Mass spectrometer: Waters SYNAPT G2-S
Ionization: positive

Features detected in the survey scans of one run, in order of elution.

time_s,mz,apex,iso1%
618,504.281,2.1e2,-
618,219.172,1.7e2,-
618,143.976,1.6e2,-
618,271.265,1.5e2,-
618,181.119,1.4e2,-
619,281.102,4.0e2,-
619,181.105,2.0e2,-
619,235.169,1.9e2,-
619,219.054,1.8e2,-
619,105.026,1.7e2,-
619,273.094,1.6e2,-
619,189.124,1.2e2,-
620,463.113,3.0e2,-
620,219.135,2.9e2,-
620,163.071,2.3e2,-
620,112.950,2.2e2,-
620,267.191,1.8e2,-
620,398.172,1.8e2,-
620,375.109,1.3e2,-
620,147.112,8.7e1,-
623,423.247,2.4e2,-
623,149.055,1.9e2,-
623,230.889,1.9e2,-
623,352.258,1.9e2,-
623,193.156,1.9e2,-
623,78.992,1.9e2,-
623,89.934,1.6e2,-
623,171.116,1.6e2,-
623,162.097,1.2e2,-
623,151.091,1.2e2,-
623,786.305,4.0e2,-
623,171.133,3.3e2,-
623,770.333,3.0e2,-
623,764.380,2.0e2,-
623,133.081,1.4e2,-
623,275.160,1.3e2,-
624,558.405,2.4e2,-
624,364.968,2.1e2,-
624,602.433,1.7e2,-
624,195.909,1.4e2,-
624,125.076,1.2e2,-
624,356.303,9.5e1,-
625,100.503,3.5e2,-
625,91.048,3.1e2,-
625,478.184,2.2e2,-
625,156.037,2.0e2,-
625,364.974,1.8e2,-
625,151.142,1.0e2,-
627,419.184,3.4e2,-
627,619.223,2.2e2,-
627,127.973,1.9e2,-
627,153.086,1.5e2,-
627,215.887,1.5e2,-
627,242.887,1.0e2,-
627,309.150,9.7e1,-
628,179.103,3.4e2,-
628,307.189,2.9e2,-
628,317.139,2.1e2,-
628,319.135,1.7e2,-
628,225.909,1.5e2,-
628,383.267,1.4e2,-
628,189.160,1.2e2,-
629,297.218,3.5e2,-
629,303.159,3.2e2,-
629,277.178,2.2e2,-
629,367.215,1.8e2,-
629,125.967,1.4e2,-
629,123.110,1.2e2,-
629,337.259,2.7e2,-
629,213.885,2.6e2,-
629,279.198,1.3e2,-
629,138.965,1.3e2,-
630,371.193,2.4e2,-
630,250.175,2.3e2,-
630,269.136,1.6e2,-
630,319.243,1.5e2,-
630,101.958,1.5e2,-
630,535.349,2.8e2,-
630,361.183,2.5e2,-
630,77.032,1.5e2,-
630,219.173,1.5e2,-
630,230.246,1.4e2,-
631,72.930,4.0e2,-
631,345.208,3.8e2,-
631,305.213,2.7e2,-
631,170.092,1.6e2,-
631,253.123,2.8e2,-
631,196.056,2.6e2,-
631,199.177,1.5e2,-
631,357.151,1.1e2,-
632,293.210,2.6e2,-
632,431.304,1.9e2,-
632,142.981,1.9e2,-
632,321.243,1.5e2,-
632,131.079,1.2e2,-
632,351.261,4.6e2,-
632,537.220,4.2e2,-
632,313.238,3.1e2,-
632,755.229,2.9e2,-
632,267.195,2.6e2,-
632,265.178,2.3e2,-
632,222.126,1.7e2,-
632,317.054,1.6e2,-
632,185.111,1.3e2,-
632,603.872,1.0e2,-
632,355.268,1.0e2,-
633,601.899,3.8e2,-
633,537.227,3.7e2,-
633,291.158,3.1e2,-
633,112.961,2.1e2,-
633,312.330,1.9e2,-
633,295.193,1.9e2,-
633,441.309,1.9e2,-
633,193.158,1.8e2,-
633,265.144,1.6e2,-
633,327.254,1.5e2,-
633,358.178,1.4e2,-
633,183.132,1.2e2,-
633,101.994,3.9e2,-
633,157.081,3.2e2,-
633,236.107,2.0e2,-
633,359.171,1.5e2,-
635,153.109,3.7e2,-
635,311.184,2.6e2,-
636,278.098,3.4e2,-
636,174.145,2.6e2,-
636,513.340,2.0e2,-
636,181.105,1.8e2,-
636,339.164,1.8e2,-
636,284.294,1.7e2,-
636,191.175,1.3e2,-
636,269.209,3.0e2,-
636,365.084,2.7e2,-
636,107.079,2.5e2,-
636,357.241,2.4e2,-
636,291.195,2.1e2,-
636,451.168,1.8e2,-
636,559.842,1.5e2,-
636,167.014,1.5e2,-
636,105.027,1.5e2,-
636,548.849,1.4e2,-
636,181.118,3.9e2,-
636,557.365,3.8e2,-
636,579.379,3.7e2,-
636,223.167,3.2e2,-
636,316.286,2.8e2,-
636,293.173,2.7e2,-
636,194.111,2.5e2,-
636,535.848,2.3e2,-
636,467.222,2.2e2,-
636,91.047,2.0e2,-
636,305.173,2.0e2,-
636,327.232,2.0e2,-
636,331.214,1.8e2,-
636,111.074,1.7e2,-
636,281.174,1.5e2,-
636,203.103,1.5e2,-
636,173.131,1.3e2,-
636,341.198,1.2e2,-
636,216.137,1.1e2,-
637,257.136,2.6e2,-
637,173.092,2.1e2,-
637,199.145,1.6e2,-
638,307.250,3.7e2,-
638,105.063,2.2e2,-
638,783.299,1.8e2,-
638,249.145,1.2e2,-
638,235.167,4.4e2,-
638,476.185,3.6e2,-
638,343.080,3.1e2,-
638,349.110,3.1e2,-
638,245.076,2.8e2,-
638,315.184,2.4e2,-
638,247.166,1.6e2,-
638,395.208,1.6e2,-
638,379.221,1.6e2,-
638,156.038,1.3e2,-
638,319.227,1.2e2,-
638,115.973,1.2e2,-
638,189.160,4.2e2,-
638,119.079,3.3e2,-
638,213.888,2.2e2,-
639,315.122,3.0e2,-
639,225.909,2.4e2,-
639,261.131,2.2e2,-
639,156.886,1.9e2,-
639,355.213,1.6e2,-
639,207.171,1.6e2,-
639,335.163,1.4e2,-
639,143.976,1.3e2,-
639,171.146,3.5e2,-
639,255.232,3.4e2,-
639,158.149,2.6e2,-
639,109.963,1.9e2,-
639,213.106,1.7e2,-
639,199.109,1.7e2,-
639,187.144,1.0e2,-
640,398.175,2.7e2,-
640,785.320,1.7e2,-
640,232.888,1.6e2,-
